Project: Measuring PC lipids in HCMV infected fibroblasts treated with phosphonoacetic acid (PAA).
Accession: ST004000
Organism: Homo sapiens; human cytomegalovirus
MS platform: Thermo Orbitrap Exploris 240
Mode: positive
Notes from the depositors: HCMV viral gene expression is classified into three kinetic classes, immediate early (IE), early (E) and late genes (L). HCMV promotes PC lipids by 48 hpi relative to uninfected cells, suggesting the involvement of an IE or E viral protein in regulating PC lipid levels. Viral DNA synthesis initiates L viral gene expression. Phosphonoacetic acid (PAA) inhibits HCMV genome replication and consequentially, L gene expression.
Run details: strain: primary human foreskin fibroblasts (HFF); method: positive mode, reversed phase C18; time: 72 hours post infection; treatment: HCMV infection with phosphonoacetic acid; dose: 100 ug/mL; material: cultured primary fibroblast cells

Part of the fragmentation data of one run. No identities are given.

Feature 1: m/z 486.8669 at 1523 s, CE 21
- 58.8464: 77
- 61.4966: 80
- 64.7607: 73
- 73.2453: 84
- 74.7766: 83
- 76.6518: 72
- 79.3723: 77
- 88.3483: 77
- 245.2716: 100
- 320.4044: 87
- 414.3747: 80

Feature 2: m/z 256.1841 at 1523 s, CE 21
- 194.0092: 13
- 203.0853: 18
- 208.8873: 1
- 256.1842: 100

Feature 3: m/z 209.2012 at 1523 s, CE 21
- 149.0234: 2
- 209.2011: 100

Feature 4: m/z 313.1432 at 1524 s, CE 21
- 54.9931: 76
- 60.0323: 92
- 91.1173: 85
- 182.8896: 84
- 218.0523: 73
- 281.0546: 84
- 299.0620: 100

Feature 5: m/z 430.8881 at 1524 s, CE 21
- 98.9841: 32
- 145.9132: 15
- 158.9641: 50
- 174.0158: 15
- 180.8272: 15
- 203.0852: 100
- 256.1202: 15
- 401.0713: 21
- 430.8883: 23

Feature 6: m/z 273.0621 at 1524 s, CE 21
- 53.0308: 100
- 56.0042: 81
- 62.9567: 92
- 193.1229: 88
- 249.1045: 89
- 270.2149: 100

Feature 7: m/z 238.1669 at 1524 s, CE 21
- 131.0855: 22
- 132.0889: 27
- 162.0535: 6
- 202.0897: 9
- 238.1669: 100

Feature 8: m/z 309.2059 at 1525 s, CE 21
- 51.0563: 20
- 61.9056: 23
- 81.0989: 20
- 203.0858: 100
- 230.8043: 18
- 240.1694: 20
- 300.2775: 21
- 309.2049: 39

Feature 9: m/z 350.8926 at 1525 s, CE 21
- 119.0618: 82
- 147.1546: 100
- 167.0974: 86
- 276.7849: 100
- 277.7895: 96
- 284.7883: 88

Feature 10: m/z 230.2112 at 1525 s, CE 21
- 127.0424: 33
- 198.1851: 69
- 212.2013: 73
- 230.2115: 100

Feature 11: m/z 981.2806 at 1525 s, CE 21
- 104.1354: 82
- 134.1254: 88
- 246.9989: 100
- 369.0694: 83
- 635.9316: 88
- 786.5887: 87

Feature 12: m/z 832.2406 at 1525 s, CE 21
- 118.0535: 5
- 149.0445: 5
- 221.0845: 13
- 239.0943: 11
- 281.0515: 14
- 285.0092: 8
- 299.0624: 16
- 355.0694: 55
- 415.0388: 9
- 422.5055: 5
- 433.6574: 4
- 832.2410: 100

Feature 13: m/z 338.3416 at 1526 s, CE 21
- 58.9334: 16
- 102.1036: 17
- 105.0854: 15
- 168.0707: 18
- 203.0853: 91
- 338.3426: 100

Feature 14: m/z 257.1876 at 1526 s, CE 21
- 67.0795: 9
- 86.1048: 9
- 195.0117: 10
- 257.1877: 100

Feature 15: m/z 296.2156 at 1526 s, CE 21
- 67.8828: 7
- 90.9767: 18
- 125.1075: 17
- 166.7981: 8
- 176.0670: 7
- 207.1856: 44
- 296.2156: 100

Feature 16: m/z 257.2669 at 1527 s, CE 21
- 145.8931: 7
- 221.8217: 7
- 257.2668: 100

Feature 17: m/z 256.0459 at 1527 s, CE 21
- 144.8806: 8
- 172.0933: 9
- 194.0095: 72
- 256.0460: 100

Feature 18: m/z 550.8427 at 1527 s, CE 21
- 58.8315: 74
- 61.1206: 60
- 72.3883: 75
- 74.7321: 60
- 80.9479: 100
- 106.3042: 70
- 167.2273: 75
- 189.5296: 70
- 342.7797: 70
- 353.2061: 78

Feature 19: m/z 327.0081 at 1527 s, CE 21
- 64.0505: 14
- 88.1152: 13
- 94.0917: 13
- 101.9473: 12
- 110.0400: 13
- 151.8947: 17
- 203.0855: 100
- 268.0604: 12
- 276.7895: 14

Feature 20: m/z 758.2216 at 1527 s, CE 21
- 79.9262: 2
- 87.9737: 2
- 121.9919: 2
- 132.9562: 2
- 149.0448: 8
- 167.0556: 5
- 221.0846: 9
- 225.0429: 6
- 239.0950: 9
- 281.0515: 9
- 299.0615: 35
- 341.0186: 4
- 344.9765: 4
- 355.0696: 15
- 359.0280: 18
- 415.0364: 14
- 429.0889: 14
- 503.1071: 11
- 569.8098: 2
- 758.2211: 100

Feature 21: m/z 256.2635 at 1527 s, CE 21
- 57.9862: 1
- 79.0140: 1
- 84.9615: 1
- 85.0248: 1
- 88.0382: 1
- 111.9872: 1
- 123.0794: 1
- 154.8288: 1
- 194.0094: 13
- 201.9012: 1
- 236.0302: 1
- 244.7592: 1
- 256.2634: 100

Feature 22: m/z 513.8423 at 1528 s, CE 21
- 85.9726: 17
- 92.8664: 15
- 117.1249: 15
- 186.8771: 14
- 203.0854: 100
- 241.0113: 17
- 244.9052: 16
- 286.3089: 14
- 291.9515: 14

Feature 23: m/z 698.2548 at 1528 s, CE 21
- 82.1142: 14
- 98.8612: 14
- 173.1325: 18
- 190.8570: 14
- 221.0844: 61
- 225.0427: 21
- 239.0947: 38
- 281.0514: 15
- 289.8248: 12
- 295.1027: 29
- 299.0624: 16
- 369.1201: 23
- 591.7562: 13
- 698.2553: 100

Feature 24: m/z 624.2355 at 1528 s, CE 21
- 221.0847: 44
- 226.8415: 29
- 239.0954: 59
- 283.0782: 28
- 295.1028: 59
- 303.6865: 25
- 348.9510: 29
- 354.7353: 30
- 624.2349: 100

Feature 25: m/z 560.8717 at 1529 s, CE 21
- 108.0375: 73
- 130.8725: 59
- 158.9640: 100
- 273.1351: 51
- 396.4331: 67
- 473.3460: 55
- 505.3957: 53

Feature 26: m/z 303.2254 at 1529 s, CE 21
- 67.4348: 32
- 74.7986: 34
- 96.7791: 30
- 102.1277: 100
- 106.3433: 37
- 110.6823: 31
- 119.0531: 32
- 131.1857: 29
- 144.5461: 47
- 171.4970: 33
- 209.5692: 37
- 295.2891: 30

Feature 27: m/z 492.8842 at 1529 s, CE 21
- 64.9774: 17
- 78.9544: 19
- 97.1233: 21
- 102.1277: 100
- 158.9640: 56
- 165.2008: 18
- 195.9392: 19
- 202.0899: 27
- 234.7957: 17
- 421.2860: 19
- 492.8839: 36

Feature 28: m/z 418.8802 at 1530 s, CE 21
- 56.0125: 17
- 149.0231: 19
- 203.0856: 100
- 376.4352: 15

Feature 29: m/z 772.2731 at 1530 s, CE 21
- 163.7928: 20
- 203.0859: 100
- 272.7586: 22
- 302.9841: 21
- 772.2740: 45

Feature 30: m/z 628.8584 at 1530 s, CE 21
- 74.9440: 16
- 84.9909: 18
- 99.9513: 14
- 129.8853: 17
- 139.0110: 15
- 158.9639: 19
- 203.0852: 100
- 220.9356: 16
- 242.0182: 18
- 492.8850: 16
- 570.3555: 21

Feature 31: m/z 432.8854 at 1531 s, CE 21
- 95.1309: 17
- 98.9842: 34
- 105.1283: 16
- 184.9175: 15
- 203.0855: 100
- 258.1373: 16
- 263.0695: 17
- 432.8884: 22

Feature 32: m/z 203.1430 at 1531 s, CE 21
- 45.9104: 13
- 53.0197: 17
- 65.9036: 16
- 81.9434: 13
- 158.2071: 14
- 192.9604: 15
- 203.1429: 100

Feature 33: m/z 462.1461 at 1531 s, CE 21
- 60.0809: 100
- 98.9636: 91
- 162.1133: 86
- 187.7890: 85
- 202.7957: 82
- 220.9211: 93
- 447.3494: 77

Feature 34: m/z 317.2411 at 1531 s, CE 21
- 73.9388: 35
- 100.9225: 39
- 102.1276: 100
- 299.1608: 41

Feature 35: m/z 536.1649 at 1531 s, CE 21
- 104.8460: 30
- 158.9649: 26
- 281.0518: 36
- 299.0614: 100
- 415.0366: 53
- 514.9023: 26
- 536.1654: 94

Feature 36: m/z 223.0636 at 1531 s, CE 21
- 115.9774: 15
- 147.0859: 14
- 149.0236: 29
- 200.2156: 14
- 223.0638: 100

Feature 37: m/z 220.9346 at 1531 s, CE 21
- 57.0015: 20
- 73.1005: 18
- 89.9653: 20
- 90.9764: 97
- 114.0002: 19
- 156.0623: 20
- 161.0957: 23
- 181.1430: 19
- 202.0774: 100

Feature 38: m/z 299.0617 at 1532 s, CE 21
- 202.0778: 100
- 227.8061: 16
- 243.2864: 16

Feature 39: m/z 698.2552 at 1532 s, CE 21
- 81.8848: 22
- 135.1634: 22
- 151.0965: 24
- 180.9676: 20
- 202.0777: 100
- 203.0823: 21
- 524.2357: 22

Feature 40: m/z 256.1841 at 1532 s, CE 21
- 61.0452: 2
- 70.9411: 1
- 140.9713: 2
- 194.0092: 16
- 202.0778: 13
- 203.0847: 2
- 245.0823: 2
- 256.1842: 100

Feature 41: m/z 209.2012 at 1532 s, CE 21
- 140.8261: 2
- 149.0234: 4
- 178.8053: 2
- 202.0781: 13
- 209.2012: 100

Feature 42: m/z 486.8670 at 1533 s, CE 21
- 60.9754: 14
- 74.9218: 15
- 94.9829: 15
- 105.0770: 15
- 110.9401: 15
- 202.0776: 100
- 203.0849: 28
- 272.3405: 15
- 356.8349: 15
- 381.3199: 14
- 425.2911: 15

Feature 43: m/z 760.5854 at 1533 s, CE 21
- 83.0834: 18
- 97.0351: 19
- 149.0448: 38
- 183.0151: 21
- 184.0734: 48
- 202.0774: 100
- 221.0848: 21
- 239.0958: 22
- 273.9309: 16
- 281.0511: 43
- 282.0506: 18
- 299.0617: 69
- 300.0613: 35
- 301.0592: 29
- 341.0180: 21
- 343.0171: 21
- 355.0701: 23
- 359.0281: 45
- 360.0269: 24
- 415.0367: 21
- 417.0335: 24
- 430.0901: 30
- 431.0861: 32
- 439.7799: 16
- 491.6680: 16
- 505.1050: 37
- 726.9070: 15
- 742.7250: 16

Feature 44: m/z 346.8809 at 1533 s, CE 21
- 69.0326: 23
- 80.9479: 49
- 170.9361: 22
- 202.0773: 100
- 203.0846: 21
- 204.8384: 20
- 281.9989: 20
- 313.8671: 20

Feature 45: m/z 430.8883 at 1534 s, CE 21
- 98.9842: 35
- 158.9639: 63
- 202.0776: 100
- 203.0840: 26
- 242.8351: 17
- 281.2004: 16
- 305.7202: 15
- 391.1311: 19
- 426.9525: 22
- 430.8869: 23

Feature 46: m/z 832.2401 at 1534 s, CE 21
- 88.0357: 4
- 125.9725: 4
- 149.0452: 5
- 221.0848: 12
- 281.0517: 8
- 299.0616: 12
- 302.3780: 4
- 341.0190: 6
- 355.0700: 51
- 356.0712: 7
- 359.0272: 7
- 391.4688: 4
- 415.0361: 7
- 429.0919: 5
- 738.5043: 5
- 832.2402: 100

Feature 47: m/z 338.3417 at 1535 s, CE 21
- 124.8417: 20
- 129.0471: 19
- 131.0355: 18
- 160.1837: 18
- 338.3415: 100

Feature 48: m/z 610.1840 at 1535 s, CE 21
- 111.0574: 9
- 221.0850: 12
- 281.0519: 10
- 299.0612: 15
- 355.0697: 100
- 359.1321: 9
- 415.0357: 9
- 610.1826: 97

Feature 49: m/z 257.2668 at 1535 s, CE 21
- 59.9482: 5
- 165.9863: 6
- 183.1726: 5
- 196.2311: 5
- 203.0858: 44
- 229.0275: 6
- 257.2669: 100

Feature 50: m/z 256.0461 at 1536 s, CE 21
- 194.0095: 46
- 235.2682: 7
- 256.0457: 100

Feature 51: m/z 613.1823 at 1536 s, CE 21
- 94.9269: 11
- 124.9486: 13
- 139.0670: 11
- 165.0951: 11
- 203.0854: 100
- 230.8703: 12
- 573.8355: 12
- 613.1808: 31
